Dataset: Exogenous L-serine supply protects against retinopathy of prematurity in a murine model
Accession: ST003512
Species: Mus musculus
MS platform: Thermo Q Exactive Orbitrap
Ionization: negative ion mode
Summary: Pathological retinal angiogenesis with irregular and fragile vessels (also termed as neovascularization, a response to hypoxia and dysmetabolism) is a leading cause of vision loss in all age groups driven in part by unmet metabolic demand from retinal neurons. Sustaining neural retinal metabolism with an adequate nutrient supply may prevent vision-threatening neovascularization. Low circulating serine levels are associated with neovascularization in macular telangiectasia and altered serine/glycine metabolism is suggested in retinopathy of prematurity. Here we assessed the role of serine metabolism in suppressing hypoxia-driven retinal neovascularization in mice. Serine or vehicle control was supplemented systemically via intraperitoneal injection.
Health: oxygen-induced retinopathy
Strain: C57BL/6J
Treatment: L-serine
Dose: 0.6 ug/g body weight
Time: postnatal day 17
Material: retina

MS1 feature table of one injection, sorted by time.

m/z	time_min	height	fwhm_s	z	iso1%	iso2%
262.8713	13.45	1.1e4	8	-	-	-
234.9123	13.47	9.9e4	18	-	-	-
116.9815	13.47	3.1e4	19	-	-	-
271.1037	13.47	1.7e4	8	-	-	-
154.9458	13.49	6.2e4	24	-	-	-
79.9561	13.49	2.4e4	7	-	-	-
350.1015	13.49	2.1e4	8	-	-	-
302.0505	13.49	1.8e4	8	-	-	-
132.0287	13.54	9.7e4	10	-	-	-
195.0495	13.54	5.0e4	34	1	9	-
295.9651	13.54	3.6e4	29	-	-	-
323.0764	13.54	2.6e4	11	-	-	-
131.0335	13.54	1.4e4	9	-	-	-
113.0230	13.54	1.4e4	9	-	-	-
87.0438	13.54	1.2e4	10	-	-	-
255.0738	13.56	2.1e4	14	-	-	-
96.9853	13.56	1.7e4	18	-	-	-
280.0344	13.59	8.4e4	13	1	5	-
363.0336	13.59	5.2e4	9	1	12	-
204.0321	13.61	1.0e5	18	-	-	-
95.9605	13.61	1.0e5	19	-	-	-
122.9838	13.61	9.6e4	20	-	-	-
252.0292	13.61	1.8e4	18	-	-	-
168.0416	13.64	2.7e4	22	-	-	-
290.9664	13.64	1.3e4	7	-	-	-
152.0103	13.66	7.1e4	20	-	-	-
78.9450	13.66	1.9e4	17	-	-	-
96.9509	13.66	1.8e4	17	-	-	-
306.0653	13.68	8.4e4	10	2	31	-
272.0876	13.68	4.9e4	10	-	-	-
554.1218	13.68	4.1e4	8	1	19	-
306.0753	13.68	4.1e4	11	1	17	-
131.0349	13.68	2.3e4	14	-	-	-
610.8692	13.68	2.1e4	8	-	-	-
338.0475	13.68	2.0e4	7	-	-	-
145.0505	13.68	1.9e4	16	-	-	-
126.0545	13.68	1.9e4	20	-	-	-
103.0387	13.68	1.5e4	32	-	-	-
207.0359	13.68	1.2e4	20	-	-	-
166.9737	13.71	9.4e4	10	-	-	-
